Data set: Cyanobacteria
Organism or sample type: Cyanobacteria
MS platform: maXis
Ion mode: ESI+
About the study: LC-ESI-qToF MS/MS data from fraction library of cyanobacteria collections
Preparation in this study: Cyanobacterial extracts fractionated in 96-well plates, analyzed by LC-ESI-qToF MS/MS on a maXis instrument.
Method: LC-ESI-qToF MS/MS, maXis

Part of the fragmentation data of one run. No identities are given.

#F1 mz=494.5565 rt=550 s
<mass_to_charge>270.315 226.949 177.113 492.550 467.274 196.109 242.283 430.275 223.122 414.052 434.251 459.792 479.334 269.156</mass_to_charge>
<RelativeIntensity>1.00 0.84 0.78 0.53 0.44 0.40 0.40 0.38 0.37 0.36 0.36 0.36 0.36 0.36</RelativeIntensity>

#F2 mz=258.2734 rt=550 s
<mass_to_charge>256.265 256.299 240.286 133.101 113.131 125.097 233.148 111.118 137.129 101.098 153.133 254.866 103.080 199.081</mass_to_charge>
<RelativeIntensity>1.00 0.78 0.71 0.69 0.67 0.65 0.61 0.60 0.60 0.58 0.57 0.54 0.53 0.53</RelativeIntensity>

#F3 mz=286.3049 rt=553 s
<mass_to_charge>284.293 286.309 268.304</mass_to_charge>
<RelativeIntensity>1.00 0.89 0.02</RelativeIntensity>

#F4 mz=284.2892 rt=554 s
<mass_to_charge>282.281 116.113 268.295 255.173 174.991 221.116 171.132 191.000 158.146 178.168 225.252 102.090 250.168 114.087</mass_to_charge>
<RelativeIntensity>1.00 0.79 0.66 0.65 0.59 0.57 0.56 0.55 0.53 0.52 0.52 0.50 0.50 0.49</RelativeIntensity>

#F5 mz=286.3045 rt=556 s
<mass_to_charge>284.294 268.298 256.157 144.005 169.157 113.132 172.800 48.978 220.934 284.168 214.010 282.325 248.252</mass_to_charge>
<RelativeIntensity>1.00 0.08 0.03 0.03 0.03 0.02 0.02 0.02 0.02 0.02 0.02 0.02 0.02</RelativeIntensity>

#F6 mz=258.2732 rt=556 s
<mass_to_charge>103.060 256.265 216.152 195.168 204.071 201.187 188.981 240.270 256.297 183.203 149.140</mass_to_charge>
<RelativeIntensity>1.00 0.87 0.84 0.82 0.80 0.76 0.75 0.75 0.75 0.67 0.64</RelativeIntensity>

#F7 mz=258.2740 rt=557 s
<mass_to_charge>256.259 240.269 113.061 256.300 173.091 109.105 160.148 202.185 166.977 101.058 141.162 137.141 114.951 239.845</mass_to_charge>
<RelativeIntensity>1.00 0.28 0.25 0.25 0.24 0.23 0.23 0.23 0.22 0.22 0.22 0.21 0.20 0.20</RelativeIntensity>

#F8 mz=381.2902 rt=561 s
<mass_to_charge>109.099 379.346 331.178 127.110 287.966 242.296 364.249 378.354 353.155 173.128 355.339 175.949 243.940 379.264</mass_to_charge>
<RelativeIntensity>1.00 0.64 0.56 0.54 0.51 0.50 0.50 0.47 0.46 0.43 0.43 0.41 0.41 0.41</RelativeIntensity>

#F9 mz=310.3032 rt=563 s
<mass_to_charge>293.283 97.100 254.242 275.274 294.285 109.098 149.136 272.064 107.087 121.101 141.130 256.263 106.945 184.160</mass_to_charge>
<RelativeIntensity>1.00 0.57 0.52 0.46 0.46 0.45 0.39 0.37 0.35 0.33 0.33 0.33 0.32 0.32</RelativeIntensity>

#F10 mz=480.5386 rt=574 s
<mass_to_charge>385.233 457.822 135.081 268.297 445.778 263.123 243.930 257.295 301.284 439.316 477.300 415.069 228.235 477.335</mass_to_charge>
<RelativeIntensity>1.00 0.74 0.67 0.64 0.63 0.61 0.58 0.54 0.53 0.53 0.53 0.51 0.50 0.50</RelativeIntensity>

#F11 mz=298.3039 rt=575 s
<mass_to_charge>256.261 257.267 184.885 258.274 116.984 224.244 245.915 140.022</mass_to_charge>
<RelativeIntensity>1.00 0.27 0.06 0.06 0.04 0.04 0.04 0.03</RelativeIntensity>

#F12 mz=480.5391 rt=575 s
<mass_to_charge>477.317 215.062 459.311 375.437 410.327 270.274 207.096 276.941 367.298 323.805 478.571 111.005 229.877 301.218</mass_to_charge>
<RelativeIntensity>1.00 0.93 0.90 0.85 0.81 0.80 0.78 0.78 0.78 0.76 0.76 0.75 0.75 0.75</RelativeIntensity>

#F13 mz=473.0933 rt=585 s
<mass_to_charge>471.104 473.099 172.115 268.022 286.039 200.961 226.951 402.063 457.376 173.117 338.942 262.143 118.048 128.950</mass_to_charge>
<RelativeIntensity>1.00 0.65 0.42 0.11 0.10 0.10 0.10 0.10 0.10 0.09 0.08 0.08 0.08 0.08</RelativeIntensity>

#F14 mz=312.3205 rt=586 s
<mass_to_charge>309.147 133.016 310.318 295.916</mass_to_charge>
<RelativeIntensity>1.00 0.92 0.76 0.70</RelativeIntensity>

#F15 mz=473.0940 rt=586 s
<mass_to_charge>471.103 172.113 471.329 268.026 288.028 270.020 116.053 286.033 173.116 471.177 397.157 174.107 226.947 208.077</mass_to_charge>
<RelativeIntensity>1.00 0.19 0.04 0.04 0.04 0.04 0.04 0.03 0.03 0.03 0.02 0.02 0.02 0.02</RelativeIntensity>

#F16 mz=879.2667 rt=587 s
<mass_to_charge>471.106 473.100 472.106 172.117 474.104 475.093 116.051 158.966 268.021 556.848 402.825 659.797 608.875 371.996</mass_to_charge>
<RelativeIntensity>1.00 0.55 0.26 0.22 0.18 0.12 0.10 0.09 0.08 0.07 0.07 0.07 0.06 0.06</RelativeIntensity>

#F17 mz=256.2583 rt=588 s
<mass_to_charge>137.967 126.132 190.896 215.913 97.099 111.116 190.165 139.827 196.084 212.978 237.182 226.022 254.072 254.193</mass_to_charge>
<RelativeIntensity>1.00 0.95 0.90 0.90 0.83 0.83 0.80 0.78 0.78 0.78 0.78 0.75 0.75 0.75</RelativeIntensity>

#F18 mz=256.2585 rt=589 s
<mass_to_charge>213.013 95.084 216.054 44.951 215.896 254.079 238.185 127.075 121.098 172.168 228.998 238.147 243.053 238.261</mass_to_charge>
<RelativeIntensity>1.00 0.85 0.84 0.73 0.73 0.73 0.69 0.68 0.65 0.65 0.65 0.65 0.63 0.61</RelativeIntensity>

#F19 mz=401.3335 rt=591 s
<mass_to_charge>383.329 215.182 228.160 137.139 133.101 205.213 261.260 159.139 149.101 105.070 161.096 253.200 384.337 207.208</mass_to_charge>
<RelativeIntensity>1.00 0.73 0.67 0.59 0.57 0.57 0.54 0.50 0.49 0.48 0.46 0.43 0.43 0.42</RelativeIntensity>

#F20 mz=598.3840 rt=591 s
<mass_to_charge>226.951 495.553 140.145 588.916 155.098 398.897 596.604 347.782 588.414 595.902 489.995 221.138 380.277 569.298</mass_to_charge>
<RelativeIntensity>1.00 0.74 0.70 0.70 0.67 0.67 0.67 0.65 0.62 0.62 0.61 0.58 0.58 0.56</RelativeIntensity>

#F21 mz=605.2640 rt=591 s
<mass_to_charge>502.244 603.402 565.330 532.232 559.256 533.282 505.241 485.234 531.228 541.235 561.268 476.284 278.859 477.279</mass_to_charge>
<RelativeIntensity>1.00 0.99 0.87 0.77 0.70 0.68 0.65 0.64 0.62 0.62 0.61 0.58 0.57 0.57</RelativeIntensity>

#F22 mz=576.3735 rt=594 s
<mass_to_charge>459.345 158.972 573.403 133.090 374.843 373.134 481.524 513.998 573.899 267.210 537.408 352.183 369.927 444.857</mass_to_charge>
<RelativeIntensity>1.00 0.91 0.91 0.85 0.81 0.79 0.79 0.79 0.77 0.75 0.75 0.74 0.74 0.74</RelativeIntensity>

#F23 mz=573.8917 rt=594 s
<mass_to_charge>565.393 548.250 226.952 565.892 424.884 133.088 269.088 200.862 442.865 420.814 446.338 477.823 331.138 371.157</mass_to_charge>
<RelativeIntensity>1.00 0.94 0.89 0.89 0.82 0.74 0.74 0.72 0.72 0.70 0.70 0.70 0.69 0.69</RelativeIntensity>

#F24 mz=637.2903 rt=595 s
<mass_to_charge>619.290 559.268 362.928 560.269 430.915 620.295 226.950 634.157 587.258 421.237 635.150 458.247 545.253 474.232</mass_to_charge>
<RelativeIntensity>1.00 0.74 0.46 0.42 0.38 0.28 0.23 0.18 0.17 0.17 0.16 0.14 0.14 0.14</RelativeIntensity>

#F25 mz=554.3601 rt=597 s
<mass_to_charge>210.123 417.229 552.379 387.322 544.907 551.890 511.243 245.955 339.084 551.338 551.602 543.883 551.390 226.948</mass_to_charge>
<RelativeIntensity>1.00 0.94 0.91 0.87 0.87 0.85 0.83 0.77 0.72 0.68 0.60 0.59 0.51 0.45</RelativeIntensity>

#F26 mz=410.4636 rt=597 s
<mass_to_charge>410.469 252.801 371.163 149.089 217.160 171.119 173.127 362.806 349.200 161.106 309.101 334.846</mass_to_charge>
<RelativeIntensity>1.00 0.08 0.08 0.08 0.07 0.06 0.06 0.06 0.06 0.05 0.05 0.05</RelativeIntensity>

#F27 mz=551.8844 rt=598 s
<mass_to_charge>482.296 185.888 226.948 135.055 232.129 358.304 158.963 272.194 341.349 470.700 285.098 543.375 548.823 549.904</mass_to_charge>
<RelativeIntensity>1.00 0.92 0.88 0.85 0.85 0.85 0.78 0.78 0.75 0.75 0.72 0.70 0.70 0.70</RelativeIntensity>

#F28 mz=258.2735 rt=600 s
<mass_to_charge>256.262 256.297 113.133 240.267 108.093 141.162 217.886 192.867 233.047 97.099 238.251 111.118 141.984 139.108</mass_to_charge>
<RelativeIntensity>1.00 0.19 0.10 0.08 0.08 0.08 0.08 0.08 0.08 0.07 0.07 0.07 0.07 0.07</RelativeIntensity>

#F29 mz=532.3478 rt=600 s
<mass_to_charge>532.354 530.525 529.880 530.382 318.803 158.961 521.952 518.574 496.847 417.250 183.209 430.101 485.817 491.162</mass_to_charge>
<RelativeIntensity>1.00 0.19 0.16 0.15 0.13 0.12 0.10 0.10 0.10 0.09 0.09 0.08 0.08 0.08</RelativeIntensity>

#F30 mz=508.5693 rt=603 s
<mass_to_charge>508.577 349.719 166.088 469.355 257.296 365.869 178.110 179.113 386.305 499.362 232.128 372.973 438.235 480.499</mass_to_charge>
<RelativeIntensity>1.00 0.12 0.09 0.09 0.08 0.08 0.08 0.08 0.08 0.08 0.08 0.08 0.07 0.07</RelativeIntensity>

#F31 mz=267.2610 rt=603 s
<mass_to_charge>245.064 95.102 254.861 265.145 252.269</mass_to_charge>
<RelativeIntensity>1.00 0.70 0.68 0.57 0.44</RelativeIntensity>

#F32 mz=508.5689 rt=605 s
<mass_to_charge>506.571 226.951 439.247 505.344 505.290 270.279 493.079 256.295 469.355 481.349 194.941 466.540 471.354 499.340</mass_to_charge>
<RelativeIntensity>1.00 0.99 0.60 0.59 0.58 0.57 0.57 0.56 0.56 0.56 0.54 0.52 0.52 0.51</RelativeIntensity>

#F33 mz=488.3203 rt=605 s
<mass_to_charge>477.355 486.501 445.406 329.174 351.194 362.223 353.256 159.966 450.832 158.963 284.897 352.901</mass_to_charge>
<RelativeIntensity>1.00 0.98 0.84 0.82 0.82 0.80 0.76 0.69 0.67 0.64 0.64 0.64</RelativeIntensity>

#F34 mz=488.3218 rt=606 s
<mass_to_charge>488.329 485.339 351.196 485.369 288.916 477.333 197.223 226.951 404.220 483.350 200.859 481.309 352.806 219.182</mass_to_charge>
<RelativeIntensity>1.00 0.12 0.08 0.08 0.07 0.06 0.06 0.06 0.06 0.06 0.05 0.05 0.05 0.05</RelativeIntensity>

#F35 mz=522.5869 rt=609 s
<mass_to_charge>520.579 270.315 388.853 320.860 488.325 519.493 271.323 184.890 519.562 485.774 356.908 489.787 226.941 288.932</mass_to_charge>
<RelativeIntensity>1.00 0.87 0.79 0.69 0.46 0.34 0.33 0.32 0.31 0.29 0.28 0.27 0.26 0.26</RelativeIntensity>

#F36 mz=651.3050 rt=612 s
<mass_to_charge>559.271 633.306 560.269 634.312 587.264 503.245 226.947 485.231 447.907 430.908 444.866 579.293 589.258 158.964</mass_to_charge>
<RelativeIntensity>1.00 0.62 0.53 0.46 0.33 0.32 0.30 0.22 0.21 0.20 0.19 0.17 0.17 0.17</RelativeIntensity>

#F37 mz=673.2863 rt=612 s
<mass_to_charge>673.296 583.259 599.257 226.954 628.267 600.270 585.250 539.242 482.231 177.131 508.188 629.358 669.350 403.793</mass_to_charge>
<RelativeIntensity>1.00 0.25 0.23 0.17 0.14 0.13 0.11 0.10 0.10 0.10 0.09 0.09 0.08 0.08</RelativeIntensity>

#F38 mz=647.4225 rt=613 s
<mass_to_charge>559.269 633.302 587.261 444.860 634.308 503.260 531.245 473.232 499.219 447.908 459.233 513.216 560.277 442.866</mass_to_charge>
<RelativeIntensity>1.00 0.60 0.40 0.22 0.21 0.18 0.17 0.16 0.16 0.14 0.14 0.14 0.14 0.12</RelativeIntensity>

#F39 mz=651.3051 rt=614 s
<mass_to_charge>559.268 560.273 633.301 634.312 587.261 588.265 474.240 475.212 459.219 485.232 549.281 589.271 504.241 562.297</mass_to_charge>
<RelativeIntensity>1.00 0.87 0.53 0.37 0.34 0.27 0.20 0.20 0.20 0.18 0.17 0.16 0.16 0.16</RelativeIntensity>

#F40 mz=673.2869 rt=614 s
<mass_to_charge>673.297 600.268 599.258 627.257 609.245 537.223 633.294 655.273 172.129 446.897 448.957 602.289 610.223 601.277</mass_to_charge>
<RelativeIntensity>1.00 0.18 0.17 0.12 0.11 0.11 0.09 0.09 0.08 0.08 0.07 0.07 0.07 0.07</RelativeIntensity>

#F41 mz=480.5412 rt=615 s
<mass_to_charge>480.547 256.303 398.071 243.282 239.243 296.341 478.523 256.260 307.313 301.697 470.831</mass_to_charge>
<RelativeIntensity>1.00 0.13 0.05 0.04 0.04 0.04 0.04 0.04 0.04 0.04 0.04</RelativeIntensity>

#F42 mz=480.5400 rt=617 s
<mass_to_charge>413.266 415.281 414.273 291.176 144.074 256.301 439.124 320.804 242.282</mass_to_charge>
<RelativeIntensity>1.00 0.15 0.12 0.11 0.10 0.09 0.09 0.08 0.06</RelativeIntensity>

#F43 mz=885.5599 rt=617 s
<mass_to_charge>495.299 496.301 413.265 494.564 495.566 414.268 885.567 410.471 497.310 415.270 411.477 226.950 362.929 492.549</mass_to_charge>
<RelativeIntensity>1.00 0.44 0.41 0.37 0.19 0.12 0.09 0.07 0.05 0.03 0.03 0.03 0.03 0.02</RelativeIntensity>

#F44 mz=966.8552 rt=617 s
<mass_to_charge>494.567 495.298 495.569 496.302 496.570 362.924 413.266 692.851 498.897 496.497 226.948 492.537 494.114 642.414</mass_to_charge>
<RelativeIntensity>1.00 0.70 0.50 0.25 0.11 0.08 0.08 0.07 0.07 0.07 0.06 0.06 0.05 0.05</RelativeIntensity>

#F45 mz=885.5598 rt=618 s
<mass_to_charge>495.300 494.565 496.304 413.266 495.569 414.271 497.306 410.467 885.569 301.139 226.955 496.570 609.259 492.543</mass_to_charge>
<RelativeIntensity>1.00 0.62 0.42 0.40 0.21 0.12 0.10 0.08 0.08 0.07 0.07 0.05 0.04 0.04</RelativeIntensity>

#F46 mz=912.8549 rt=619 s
<mass_to_charge>522.596 523.599 524.602 414.275 226.950 520.599 909.660 227.950 471.216 523.678 631.289 873.263 495.301 374.813</mass_to_charge>
<RelativeIntensity>1.00 0.40 0.15 0.09 0.07 0.05 0.05 0.05 0.05 0.05 0.05 0.05 0.05 0.05</RelativeIntensity>

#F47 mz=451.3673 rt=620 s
<mass_to_charge>413.265 414.268 320.861 158.963 270.215 391.218 298.738 372.381 449.334 449.371 259.027 386.364 413.219 144.077</mass_to_charge>
<RelativeIntensity>1.00 0.22 0.15 0.14 0.11 0.11 0.11 0.11 0.10 0.10 0.10 0.10 0.10 0.09</RelativeIntensity>

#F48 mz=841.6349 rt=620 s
<mass_to_charge>226.951 413.265 451.372 452.379 508.542 362.932 414.268 158.964 839.565 777.557 744.270 430.910 453.379 634.814</mass_to_charge>
<RelativeIntensity>1.00 0.81 0.33 0.25 0.22 0.22 0.19 0.18 0.14 0.12 0.12 0.11 0.11 0.10</RelativeIntensity>

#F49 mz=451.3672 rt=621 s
<mass_to_charge>413.267 413.336 210.201 201.009 145.098 336.326 449.234 410.346 321.313 449.357 252.880 296.231 338.329 340.959</mass_to_charge>
<RelativeIntensity>1.00 0.69 0.60 0.45 0.42 0.42 0.41 0.40 0.37 0.37 0.36 0.36 0.36 0.36</RelativeIntensity>

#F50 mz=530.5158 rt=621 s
<mass_to_charge>226.948 528.539 527.386 158.962 197.089 339.835 370.830 489.808 469.294 450.995 415.779 430.906 522.538 206.040</mass_to_charge>
<RelativeIntensity>1.00 0.76 0.49 0.38 0.37 0.36 0.35 0.35 0.34 0.32 0.30 0.30 0.30 0.29</RelativeIntensity>

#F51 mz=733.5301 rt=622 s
<mass_to_charge>226.950 158.962 360.327 184.886 357.032 371.186 663.464 362.922 247.140 456.426 595.755 476.383 242.924 661.146</mass_to_charge>
<RelativeIntensity>1.00 0.36 0.23 0.21 0.21 0.20 0.19 0.19 0.18 0.18 0.18 0.17 0.17 0.16</RelativeIntensity>

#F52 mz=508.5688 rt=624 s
<mass_to_charge>256.266 284.294 257.268 158.981 288.919 242.284 285.290 352.363 267.979 505.515 254.288 325.778 441.299 492.541</mass_to_charge>
<RelativeIntensity>1.00 0.58 0.52 0.51 0.49 0.44 0.44 0.43 0.42 0.42 0.40 0.40 0.40 0.39</RelativeIntensity>

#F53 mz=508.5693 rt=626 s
<mass_to_charge>413.266 226.953 256.264 256.294 262.900 284.292 254.148 492.556 306.909 371.150 132.986 341.206 440.160 460.176</mass_to_charge>
<RelativeIntensity>1.00 0.71 0.64 0.63 0.58 0.58 0.53 0.51 0.45 0.45 0.42 0.41 0.41 0.41</RelativeIntensity>

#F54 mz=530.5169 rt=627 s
<mass_to_charge>226.949 158.961 382.064 509.725 430.909 260.878 313.794 363.943 330.258 235.141 512.312 521.375 363.690 487.517</mass_to_charge>
<RelativeIntensity>1.00 0.19 0.18 0.13 0.12 0.12 0.12 0.12 0.12 0.12 0.12 0.12 0.11 0.11</RelativeIntensity>

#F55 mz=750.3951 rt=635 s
<mass_to_charge>709.377 711.380 710.385 226.947 693.353 746.847 694.342 712.382 494.571 390.332 615.632 414.270 747.856 158.963</mass_to_charge>
<RelativeIntensity>1.00 0.60 0.44 0.21 0.18 0.15 0.13 0.13 0.12 0.12 0.11 0.10 0.10 0.09</RelativeIntensity>

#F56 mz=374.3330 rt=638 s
<mass_to_charge>158.965 372.165 372.248 150.089 263.130 238.907 264.913 260.899 277.176 216.903 226.952 262.907 355.077 223.150</mass_to_charge>
<RelativeIntensity>1.00 0.95 0.95 0.82 0.69 0.63 0.59 0.58 0.56 0.55 0.55 0.54 0.54 0.53</RelativeIntensity>

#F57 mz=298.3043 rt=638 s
<mass_to_charge>184.890 282.276 252.878 273.148 250.888 185.894 203.804 258.279 296.184</mass_to_charge>
<RelativeIntensity>1.00 0.73 0.62 0.59 0.57 0.56 0.48 0.45 0.44</RelativeIntensity>

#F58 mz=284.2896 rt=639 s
<mass_to_charge>266.283 268.304 155.125 98.114 170.959 111.131 158.159 265.265 282.709 244.261 231.870 126.974 269.300 87.962</mass_to_charge>
<RelativeIntensity>1.00 0.87 0.58 0.57 0.56 0.54 0.53 0.51 0.51 0.47 0.46 0.45 0.45 0.42</RelativeIntensity>

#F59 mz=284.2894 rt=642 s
<mass_to_charge>268.294 266.286 282.278 243.879 184.994 190.866 196.238 233.918 192.881 218.930 63.070 183.172 215.883 230.841</mass_to_charge>
<RelativeIntensity>1.00 0.63 0.41 0.29 0.27 0.26 0.26 0.26 0.25 0.25 0.25 0.24 0.24 0.23</RelativeIntensity>

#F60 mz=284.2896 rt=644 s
<mass_to_charge>284.293 243.878 282.275 268.308 125.130 243.136 172.181 161.169 245.884 266.280</mass_to_charge>
<RelativeIntensity>1.00 0.05 0.04 0.04 0.04 0.03 0.03 0.03 0.03 0.03</RelativeIntensity>

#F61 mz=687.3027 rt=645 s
<mass_to_charge>685.434 642.272 643.281 599.247 226.951 554.763 542.246 644.274 641.264 430.913 351.178 647.462 527.207 566.839</mass_to_charge>
<RelativeIntensity>1.00 0.46 0.25 0.24 0.21 0.17 0.16 0.16 0.15 0.15 0.14 0.14 0.13 0.13</RelativeIntensity>

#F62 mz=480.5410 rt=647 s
<mass_to_charge>216.923 444.305 441.302 410.936 256.267 342.856 450.988 478.737 413.268 442.281 478.537 230.932 257.261 368.413</mass_to_charge>
<RelativeIntensity>1.00 0.84 0.82 0.75 0.73 0.73 0.73 0.73 0.71 0.71 0.69 0.67 0.67 0.67</RelativeIntensity>

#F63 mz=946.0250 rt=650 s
<mass_to_charge>438.500 494.562 439.501 226.949 495.569 440.516 480.548 441.286 158.962 522.586 556.895 184.893 573.239 853.339</mass_to_charge>
<RelativeIntensity>1.00 0.27 0.26 0.20 0.18 0.14 0.14 0.11 0.11 0.10 0.09 0.09 0.09 0.09</RelativeIntensity>

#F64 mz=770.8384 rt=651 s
<mass_to_charge>226.952 498.898 362.926 634.880 566.887 158.963 430.915 263.126 566.943 767.685 294.944 702.850 174.106 209.017</mass_to_charge>
<RelativeIntensity>1.00 0.92 0.63 0.41 0.38 0.36 0.30 0.13 0.13 0.12 0.12 0.12 0.11 0.11</RelativeIntensity>

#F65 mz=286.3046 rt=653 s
<mass_to_charge>284.294 115.842 254.076 268.297 247.886 185.992 247.181 217.078 245.909 80.079 266.290 268.269 118.965 233.912</mass_to_charge>
<RelativeIntensity>1.00 0.04 0.04 0.03 0.03 0.03 0.03 0.03 0.03 0.02 0.02 0.02 0.02 0.02</RelativeIntensity>

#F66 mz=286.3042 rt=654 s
<mass_to_charge>284.294 268.299 217.110 175.962 128.149 244.883 184.886 187.120 216.922 284.707</mass_to_charge>
<RelativeIntensity>1.00 0.03 0.03 0.03 0.02 0.02 0.02 0.02 0.02 0.02</RelativeIntensity>

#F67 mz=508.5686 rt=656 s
<mass_to_charge>508.573 226.949 256.260 284.288 506.570 306.891 471.793 441.301 257.263 459.324 158.968 503.455 284.234 356.359</mass_to_charge>
<RelativeIntensity>1.00 0.04 0.04 0.04 0.03 0.03 0.03 0.03 0.02 0.02 0.02 0.02 0.02 0.02</RelativeIntensity>

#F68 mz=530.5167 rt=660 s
<mass_to_charge>226.952 483.323 158.964 528.555 362.931 502.866 528.423 460.188 144.936 329.245 316.786 497.813 386.346 398.378</mass_to_charge>
<RelativeIntensity>1.00 0.36 0.28 0.28 0.25 0.23 0.23 0.21 0.20 0.20 0.18 0.17 0.17 0.17</RelativeIntensity>

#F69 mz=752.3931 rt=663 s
<mass_to_charge>709.382 711.380 710.385 712.389 226.954 693.343 750.502 713.396 430.918 449.908 546.780 282.310 263.127 294.932</mass_to_charge>
<RelativeIntensity>1.00 0.46 0.39 0.29 0.16 0.14 0.11 0.10 0.10 0.09 0.09 0.08 0.08 0.08</RelativeIntensity>

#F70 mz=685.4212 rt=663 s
<mass_to_charge>226.951 158.964 235.132 302.849 362.935 282.276 129.992 683.167 437.286 495.359 301.078 298.962 499.843 566.899</mass_to_charge>
<RelativeIntensity>1.00 0.94 0.75 0.73 0.73 0.69 0.67 0.66 0.62 0.62 0.61 0.59 0.59 0.59</RelativeIntensity>

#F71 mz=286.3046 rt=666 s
<mass_to_charge>284.296 268.299 233.951 269.305 217.883 244.883</mass_to_charge>
<RelativeIntensity>1.00 0.45 0.35 0.33 0.32 0.30</RelativeIntensity>

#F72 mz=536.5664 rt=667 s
<mass_to_charge>536.574 534.560 285.306 184.888 496.528 308.800 520.561 350.869 218.926 254.285 400.902 453.792 533.386 282.319</mass_to_charge>
<RelativeIntensity>1.00 0.16 0.13 0.12 0.11 0.10 0.10 0.10 0.10 0.10 0.10 0.09 0.09 0.09</RelativeIntensity>

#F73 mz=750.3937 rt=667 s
<mass_to_charge>709.384 711.376 710.385 226.949 158.960 712.366 463.500 695.329 746.833 748.831 362.932 747.856 694.355 294.931</mass_to_charge>
<RelativeIntensity>1.00 0.62 0.39 0.22 0.21 0.18 0.14 0.12 0.12 0.11 0.10 0.10 0.10 0.09</RelativeIntensity>

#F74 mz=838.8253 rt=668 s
<mass_to_charge>226.949 702.857 498.894 566.889 430.909 362.922 431.916 158.962 703.857 770.812 589.141 422.878 226.114 837.093</mass_to_charge>
<RelativeIntensity>1.00 0.32 0.24 0.23 0.18 0.16 0.13 0.12 0.10 0.10 0.09 0.08 0.08 0.08</RelativeIntensity>

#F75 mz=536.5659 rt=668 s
<mass_to_charge>284.286 521.586 283.309 534.558 499.283 352.812 484.804 441.297 503.309 533.858 252.880 534.365 534.607 533.593</mass_to_charge>
<RelativeIntensity>1.00 0.76 0.67 0.65 0.64 0.63 0.62 0.60 0.57 0.57 0.55 0.55 0.52 0.51</RelativeIntensity>

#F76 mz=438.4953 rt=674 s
<mass_to_charge>212.233 242.281 213.121 401.391 242.247 306.178 324.771 339.141 371.266 253.880 300.196 301.183 408.786 423.672</mass_to_charge>
<RelativeIntensity>1.00 1.00 0.74 0.62 0.61 0.59 0.59 0.59 0.54 0.52 0.52 0.52 0.52 0.52</RelativeIntensity>

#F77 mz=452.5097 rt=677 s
<mass_to_charge>318.875 228.266 344.827 438.493 97.949 260.030 214.249 187.028 409.449 219.856 242.280 226.948</mass_to_charge>
<RelativeIntensity>1.00 0.96 0.94 0.93 0.85 0.75 0.73 0.67 0.67 0.65 0.64 0.62</RelativeIntensity>

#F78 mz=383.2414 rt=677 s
<mass_to_charge>342.221 344.220 343.225 345.224 315.214 317.210 316.219 207.079 273.159 259.151 380.394 260.153 340.354 105.954</mass_to_charge>
<RelativeIntensity>1.00 0.45 0.26 0.15 0.12 0.11 0.10 0.07 0.07 0.07 0.06 0.05 0.05 0.05</RelativeIntensity>

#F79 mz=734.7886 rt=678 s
<mass_to_charge>226.951 430.912 362.924 243.953 494.567 702.855 467.112 158.967 421.776 498.911 728.795 527.018 294.926 388.841</mass_to_charge>
<RelativeIntensity>1.00 0.64 0.27 0.15 0.12 0.11 0.11 0.11 0.10 0.10 0.10 0.09 0.09 0.09</RelativeIntensity>

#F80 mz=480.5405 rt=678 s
<mass_to_charge>242.285 312.079 256.299 354.372 268.317 476.366 184.889 243.279 226.950 240.267 362.033 465.014 282.312 411.251</mass_to_charge>
<RelativeIntensity>1.00 0.91 0.90 0.68 0.65 0.63 0.62 0.62 0.60 0.59 0.59 0.57 0.56 0.56</RelativeIntensity>

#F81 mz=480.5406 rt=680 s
<mass_to_charge>480.547 242.285 442.302 270.318 256.262 256.298 86.103 431.807 217.119 441.292 277.049 371.163 447.902 436.963</mass_to_charge>
<RelativeIntensity>1.00 0.08 0.06 0.05 0.05 0.04 0.04 0.04 0.04 0.04 0.04 0.04 0.04 0.04</RelativeIntensity>

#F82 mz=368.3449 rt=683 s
<mass_to_charge>282.317 326.341 283.320 327.345 308.330 298.306 309.338 312.324 328.344 366.140 252.871 158.944 163.075 263.020</mass_to_charge>
<RelativeIntensity>1.00 0.59 0.16 0.15 0.09 0.08 0.07 0.05 0.04 0.03 0.03 0.03 0.03 0.03</RelativeIntensity>

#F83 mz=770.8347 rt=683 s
<mass_to_charge>226.951 430.919 498.903 158.963 634.880 362.926 566.889 702.860 431.921 144.926 767.531 270.311 702.905 473.089</mass_to_charge>
<RelativeIntensity>1.00 0.31 0.28 0.25 0.21 0.11 0.11 0.09 0.08 0.08 0.08 0.08 0.08 0.07</RelativeIntensity>

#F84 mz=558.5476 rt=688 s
<mass_to_charge>226.952 158.962 555.342 450.186 259.116 527.305 308.308 555.877 466.828 177.113 284.820 422.888 212.096 216.926</mass_to_charge>
<RelativeIntensity>1.00 0.63 0.57 0.49 0.48 0.48 0.45 0.45 0.43 0.42 0.41 0.41 0.38 0.35</RelativeIntensity>

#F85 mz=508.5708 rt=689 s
<mass_to_charge>256.260 505.509 346.780 270.318 158.967 506.537 371.164 441.292 226.951 306.892 155.162 499.668 133.081 252.254</mass_to_charge>
<RelativeIntensity>1.00 0.84 0.79 0.72 0.68 0.67 0.64 0.61 0.60 0.53 0.46 0.43 0.42 0.42</RelativeIntensity>

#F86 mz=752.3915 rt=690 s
<mass_to_charge>709.376 711.382 710.383 712.379 226.951 494.556 430.908 158.962 362.922 713.393 750.515 693.360 447.895 563.528</mass_to_charge>
<RelativeIntensity>1.00 0.85 0.76 0.30 0.28 0.15 0.12 0.12 0.11 0.11 0.11 0.11 0.10 0.09</RelativeIntensity>

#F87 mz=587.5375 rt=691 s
<mass_to_charge>447.895 352.896 135.005 584.887 585.881 330.794 551.264 437.447 184.889 226.951 362.916 554.876 379.916 137.101</mass_to_charge>
<RelativeIntensity>1.00 0.98 0.85 0.85 0.82 0.67 0.67 0.65 0.64 0.62 0.62 0.62 0.61 0.59</RelativeIntensity>

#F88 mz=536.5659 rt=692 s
<mass_to_charge>284.293 492.547 282.319 336.383 327.211 489.806 534.832 285.298 533.846 398.306 453.767 371.150 306.254 271.320</mass_to_charge>
<RelativeIntensity>1.00 0.34 0.26 0.24 0.20 0.20 0.20 0.19 0.19 0.18 0.18 0.17 0.15 0.15</RelativeIntensity>

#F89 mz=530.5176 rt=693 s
<mass_to_charge>226.952 158.964 362.930 530.521 528.552 311.940 468.650 294.960 284.811 498.915 184.895 491.968 156.920 527.435</mass_to_charge>
<RelativeIntensity>1.00 0.42 0.25 0.21 0.17 0.11 0.11 0.10 0.10 0.09 0.09 0.09 0.09 0.09</RelativeIntensity>

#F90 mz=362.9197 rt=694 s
<mass_to_charge>226.951 158.962 361.232 228.964 224.943 295.010 308.364 227.056 360.332 297.038 361.144 360.255</mass_to_charge>
<RelativeIntensity>1.00 0.57 0.11 0.09 0.09 0.07 0.07 0.07 0.06 0.06 0.06 0.05</RelativeIntensity>

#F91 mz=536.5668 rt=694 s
<mass_to_charge>284.297 285.303 282.277 534.566 340.348 289.803 282.320 492.543 336.930 362.929 379.378 499.447 534.386 244.902</mass_to_charge>
<RelativeIntensity>1.00 0.26 0.20 0.20 0.18 0.15 0.15 0.14 0.13 0.13 0.13 0.13 0.13 0.13</RelativeIntensity>
